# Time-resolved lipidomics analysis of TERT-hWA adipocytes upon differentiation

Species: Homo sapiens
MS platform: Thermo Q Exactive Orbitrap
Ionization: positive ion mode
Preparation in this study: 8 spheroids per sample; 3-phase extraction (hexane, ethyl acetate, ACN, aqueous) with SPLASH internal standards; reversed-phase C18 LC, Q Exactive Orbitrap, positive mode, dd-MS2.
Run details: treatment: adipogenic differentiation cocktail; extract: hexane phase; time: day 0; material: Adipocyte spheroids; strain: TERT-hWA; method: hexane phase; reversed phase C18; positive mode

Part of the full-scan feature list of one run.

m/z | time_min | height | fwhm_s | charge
328.358 | 3.76 | 1.6e5 | 202 | -
422.385 | 3.76 | 1.0e5 | 158 | 1
271.033 | 3.76 | 4.9e4 | 121 | -
362.327 | 3.76 | 3.2e4 | 13 | -
352.234 | 3.76 | 2.9e4 | 113 | -
261.110 | 3.76 | 2.8e4 | 129 | -
376.234 | 3.76 | 2.7e4 | 27 | -
409.315 | 3.76 | 2.7e4 | 27 | -
272.945 | 3.76 | 2.4e4 | 16 | -
431.918 | 3.76 | 2.3e4 | 11 | -
271.116 | 3.76 | 2.2e4 | 32 | -
476.317 | 3.81 | 8.5e4 | 8 | -
334.295 | 3.81 | 5.5e4 | 48 | -
422.327 | 3.81 | 4.0e4 | 19 | -
428.839 | 3.81 | 3.8e4 | 105 | -
269.075 | 3.81 | 3.7e4 | 129 | -
285.064 | 3.81 | 3.1e4 | 116 | -
557.415 | 3.81 | 2.6e4 | 48 | -
275.237 | 3.81 | 2.5e4 | 56 | -
583.209 | 3.81 | 2.4e4 | 40 | -
495.834 | 3.81 | 2.2e4 | 11 | -
436.364 | 3.81 | 2.1e4 | 29 | -
622.774 | 3.81 | 2.1e4 | 19 | -
550.844 | 3.81 | 2.0e4 | 89 | -
716.553 | 3.85 | 5.8e4 | 24 | -
374.327 | 3.85 | 4.1e4 | 27 | -
427.246 | 3.85 | 3.3e4 | 67 | -
303.272 | 3.85 | 2.4e4 | 13 | -
370.369 | 3.85 | 1.8e4 | 19 | -
682.364 | 3.89 | 7.9e4 | 116 | 1
672.526 | 3.94 | 1.2e5 | 16 | -
412.343 | 3.94 | 1.0e5 | 11 | -
372.882 | 3.94 | 9.0e4 | 242 | -
356.910 | 3.94 | 7.9e4 | 159 | -
615.488 | 3.94 | 6.3e4 | 99 | -
498.828 | 3.94 | 6.0e4 | 140 | -
344.316 | 3.94 | 4.1e4 | 156 | -
457.278 | 3.94 | 3.7e4 | 56 | -
311.295 | 3.94 | 3.7e4 | 121 | -
304.895 | 3.98 | 1.4e5 | 223 | -
480.354 | 3.98 | 9.8e4 | 212 | -
658.511 | 3.98 | 9.5e4 | 215 | 1
440.870 | 3.98 | 8.9e4 | 226 | -
268.176 | 3.98 | 8.8e4 | 19 | -
392.337 | 3.98 | 8.8e4 | 27 | -
377.327 | 3.98 | 8.4e4 | 51 | -
654.333 | 3.98 | 8.3e4 | 88 | 1
334.186 | 3.98 | 5.9e4 | 16 | -
452.338 | 4.03 | 1.3e5 | 124 | 1
628.500 | 4.03 | 1.2e5 | 24 | 1
422.291 | 4.03 | 1.1e5 | 64 | -
274.217 | 4.03 | 9.3e4 | 11 | -
508.858 | 4.03 | 8.0e4 | 91 | -
362.853 | 4.03 | 7.5e4 | 182 | -
360.851 | 4.03 | 6.5e4 | 473 | -
418.810 | 4.03 | 6.3e4 | 344 | -
259.206 | 4.03 | 6.0e4 | 207 | -
566.815 | 4.03 | 4.5e4 | 161 | -
389.269 | 4.03 | 4.4e4 | 46 | -
306.191 | 4.03 | 3.6e4 | 167 | -
416.813 | 4.07 | 6.7e4 | 446 | -
284.207 | 4.07 | 2.7e4 | 62 | -
256.264 | 4.12 | 1.3e5 | 59 | -
301.293 | 4.12 | 3.3e4 | 32 | -
430.841 | 4.16 | 5.8e4 | 244 | -
441.300 | 4.16 | 4.8e4 | 35 | -
423.291 | 4.16 | 3.6e4 | 22 | -
385.154 | 4.16 | 3.0e4 | 24 | -
300.278 | 4.16 | 2.9e4 | 24 | -
253.143 | 4.16 | 2.5e4 | 24 | -
292.864 | 4.21 | 7.2e4 | 472 | -
364.306 | 4.21 | 5.2e4 | 142 | -
380.280 | 4.21 | 4.5e4 | 73 | -
261.222 | 4.21 | 3.6e4 | 38 | -
338.797 | 4.21 | 3.5e4 | 78 | -
422.348 | 4.21 | 3.5e4 | 14 | -
273.221 | 4.21 | 3.0e4 | 19 | -
406.785 | 4.21 | 2.7e4 | 35 | -
366.807 | 4.21 | 2.2e4 | 11 | -
405.183 | 4.25 | 1.4e5 | 14 | 1
398.269 | 4.25 | 6.4e4 | 13 | -
537.150 | 4.25 | 5.0e4 | 13 | -
374.839 | 4.25 | 3.8e4 | 239 | -
349.237 | 4.25 | 3.4e4 | 22 | -
576.845 | 4.25 | 3.2e4 | 72 | -
480.158 | 4.25 | 2.7e4 | 24 | -
354.337 | 4.25 | 2.4e4 | 16 | -
371.101 | 4.30 | 1.1e5 | 19 | -
424.898 | 4.30 | 4.9e4 | 429 | -
275.237 | 4.30 | 4.1e4 | 22 | -
559.132 | 4.30 | 3.4e4 | 11 | -
372.347 | 4.30 | 3.4e4 | 54 | -
337.314 | 4.30 | 3.3e4 | 24 | -
330.264 | 4.30 | 2.9e4 | 27 | -
313.274 | 4.34 | 9.1e4 | 24 | -
380.199 | 4.34 | 2.6e4 | 30 | -
325.310 | 4.34 | 2.6e4 | 22 | -
330.300 | 4.39 | 1.7e5 | 13 | -
335.256 | 4.39 | 9.8e4 | 16 | -
295.263 | 4.39 | 6.0e4 | 24 | -
